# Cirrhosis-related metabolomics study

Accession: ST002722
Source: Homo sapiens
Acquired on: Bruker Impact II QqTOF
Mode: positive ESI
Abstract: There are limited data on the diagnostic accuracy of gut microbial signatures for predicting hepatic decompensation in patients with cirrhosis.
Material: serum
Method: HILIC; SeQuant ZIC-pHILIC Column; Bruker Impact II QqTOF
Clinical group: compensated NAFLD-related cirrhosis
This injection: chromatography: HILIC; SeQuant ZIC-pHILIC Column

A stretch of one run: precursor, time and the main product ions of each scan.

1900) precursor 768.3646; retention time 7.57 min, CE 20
# VS [70-100%]
182.086
# M [10-30%]
358.120 393.247
# W [0-10%]
592.332 768.365

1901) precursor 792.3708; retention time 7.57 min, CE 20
# VS [70-100%]
182.085
# M [10-30%]
183.088 358.118 419.264 433.036
# W [0-10%]
337.283

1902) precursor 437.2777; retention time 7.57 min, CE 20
# VS [70-100%]
155.017 337.282 339.294
# S [30-70%]
259.003 419.262

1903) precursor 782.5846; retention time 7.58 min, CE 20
# VS [70-100%]
184.078 782.580
# M [10-30%]
182.085 524.380

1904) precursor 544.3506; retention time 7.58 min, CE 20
# VS [70-100%]
544.347
# S [30-70%]
104.110 184.077

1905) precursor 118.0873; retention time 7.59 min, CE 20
# VS [70-100%]
118.091

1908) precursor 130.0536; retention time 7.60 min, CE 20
# VS [70-100%]
84.047
# W [0-10%]
85.051 130.054

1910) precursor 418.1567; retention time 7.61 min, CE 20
# VS [70-100%]
182.086
# M [10-30%]
168.062 183.089
# W [0-10%]
155.015 358.119 362.109

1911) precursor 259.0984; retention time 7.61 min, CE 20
# VS [70-100%]
130.054
# S [30-70%]
84.048
# W [0-10%]
131.057

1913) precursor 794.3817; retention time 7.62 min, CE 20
# VS [70-100%]
182.086
# M [10-30%]
183.089 358.119 417.250 419.262

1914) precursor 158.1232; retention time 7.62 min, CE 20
# VS [70-100%]
158.122

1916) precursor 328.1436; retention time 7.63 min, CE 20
# VS [70-100%]
120.084

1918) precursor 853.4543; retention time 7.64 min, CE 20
# VS [70-100%]
496.346
# S [30-70%]
497.349

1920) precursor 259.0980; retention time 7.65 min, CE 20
# VS [70-100%]
130.054
# S [30-70%]
84.047
# W [0-10%]
131.058

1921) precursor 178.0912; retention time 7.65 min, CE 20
# VS [70-100%]
178.091

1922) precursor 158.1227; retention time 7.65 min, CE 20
# VS [70-100%]
158.122

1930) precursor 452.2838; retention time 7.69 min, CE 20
# VS [70-100%]
155.015 337.281 339.296
# S [30-70%]
98.987 263.243 417.246 419.262
# M [10-30%]
95.089 109.104 173.026 245.232 265.257 338.283 340.299 418.251 420.268
# W [0-10%]
121.106 123.119 341.311

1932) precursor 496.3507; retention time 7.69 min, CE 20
# VS [70-100%]
104.110 184.078 496.348
# W [0-10%]
86.099 105.114 185.082 478.335

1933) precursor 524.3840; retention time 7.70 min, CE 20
# VS [70-100%]
104.110 184.078 524.379
# S [30-70%]
522.363
# W [0-10%]
86.099 105.114 185.082 506.369

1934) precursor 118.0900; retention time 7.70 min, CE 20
# VS [70-100%]
118.090

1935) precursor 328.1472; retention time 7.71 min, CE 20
# VS [70-100%]
120.085
# S [30-70%]
166.091 208.101 310.134
# M [10-30%]
91.057 162.095 328.146

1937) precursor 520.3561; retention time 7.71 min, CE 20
# VS [70-100%]
104.110 184.078
# W [0-10%]
86.100 504.350 506.369

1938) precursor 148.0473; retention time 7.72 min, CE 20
# VS [70-100%]
84.048
# S [30-70%]
130.054
# W [0-10%]
85.051

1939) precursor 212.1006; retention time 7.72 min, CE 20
# VS [70-100%]
212.100

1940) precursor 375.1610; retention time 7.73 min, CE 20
# VS [70-100%]
182.086
# M [10-30%]
183.089
# W [0-10%]
108.048 358.120

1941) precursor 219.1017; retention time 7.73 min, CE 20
# VS [70-100%]
84.047

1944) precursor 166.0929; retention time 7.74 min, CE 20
# VS [70-100%]
120.086

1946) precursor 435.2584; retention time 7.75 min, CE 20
# VS [70-100%]
155.016 337.280 339.294
# S [30-70%]
259.001

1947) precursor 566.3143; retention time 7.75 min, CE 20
# VS [70-100%]
155.014 337.280 339.295 419.261
# S [30-70%]
184.078 341.312 417.245

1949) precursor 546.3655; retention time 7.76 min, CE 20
# VS [70-100%]
104.111 184.079 544.349
# S [30-70%]
546.363

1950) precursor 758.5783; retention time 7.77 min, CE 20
# VS [70-100%]
184.078 758.579

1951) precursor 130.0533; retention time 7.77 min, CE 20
# VS [70-100%]
84.047
# M [10-30%]
130.054
# W [0-10%]
85.051

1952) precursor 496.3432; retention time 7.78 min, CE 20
# VS [70-100%]
104.110 184.078 496.347
# W [0-10%]
86.100 105.114 185.081 478.337

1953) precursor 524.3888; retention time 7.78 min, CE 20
# VS [70-100%]
104.110 184.078
# S [30-70%]
522.363
# W [0-10%]
86.099 105.114 185.082 506.369

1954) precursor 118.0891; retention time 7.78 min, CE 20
# VS [70-100%]
118.090

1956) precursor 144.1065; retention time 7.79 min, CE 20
# VS [70-100%]
144.106
# M [10-30%]
84.047 84.085 130.054
# W [0-10%]
121.969

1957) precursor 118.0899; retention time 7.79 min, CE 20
# VS [70-100%]
118.090

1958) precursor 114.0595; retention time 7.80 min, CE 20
# VS [70-100%]
114.071

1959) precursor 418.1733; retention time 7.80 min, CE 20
# VS [70-100%]
418.169
# S [30-70%]
168.062
# M [10-30%]
170.059 182.085 186.073 362.108

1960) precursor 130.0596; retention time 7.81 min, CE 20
# VS [70-100%]
84.047
# W [0-10%]
85.051

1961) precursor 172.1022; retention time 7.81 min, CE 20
# VS [70-100%]
114.059
# S [30-70%]
68.052
# M [10-30%]
130.054

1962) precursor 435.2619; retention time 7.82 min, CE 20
# VS [70-100%]
155.015 337.280 339.296

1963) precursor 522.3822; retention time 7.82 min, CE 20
# VS [70-100%]
104.111 184.078
# W [0-10%]
86.099 105.114 185.081 506.369 520.350

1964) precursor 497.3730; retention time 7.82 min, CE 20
# VS [70-100%]
104.110 184.078
# W [0-10%]
86.099 105.114 185.082 478.337

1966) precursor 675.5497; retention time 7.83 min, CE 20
# VS [70-100%]
184.078
# S [30-70%]
675.555

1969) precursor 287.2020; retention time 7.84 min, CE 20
# VS [70-100%]
144.106
# W [0-10%]
145.107

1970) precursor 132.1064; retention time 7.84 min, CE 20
# VS [70-100%]
84.048
# M [10-30%]
85.051 132.106
# W [0-10%]
73.068 130.054

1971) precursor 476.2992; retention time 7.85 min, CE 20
# VS [70-100%]
287.242 361.279
# S [30-70%]
98.988 173.025 269.231 363.295 441.247 459.259
# M [10-30%]
155.015 203.184 289.259 313.092 362.285 460.261

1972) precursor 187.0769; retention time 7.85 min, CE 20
# VS [70-100%]
84.047
# S [30-70%]
130.054

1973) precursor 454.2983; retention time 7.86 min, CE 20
# VS [70-100%]
155.015 337.281 339.296 419.263
# S [30-70%]
417.246
# M [10-30%]
81.073 95.088 98.987 109.105 173.025 263.243 265.257 338.284 340.299 341.311 418.252 420.265 421.277
# W [0-10%]
69.073 247.249

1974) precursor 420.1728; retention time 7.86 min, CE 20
# VS [70-100%]
168.062 418.169
# S [30-70%]
362.108
# M [10-30%]
170.060 182.086
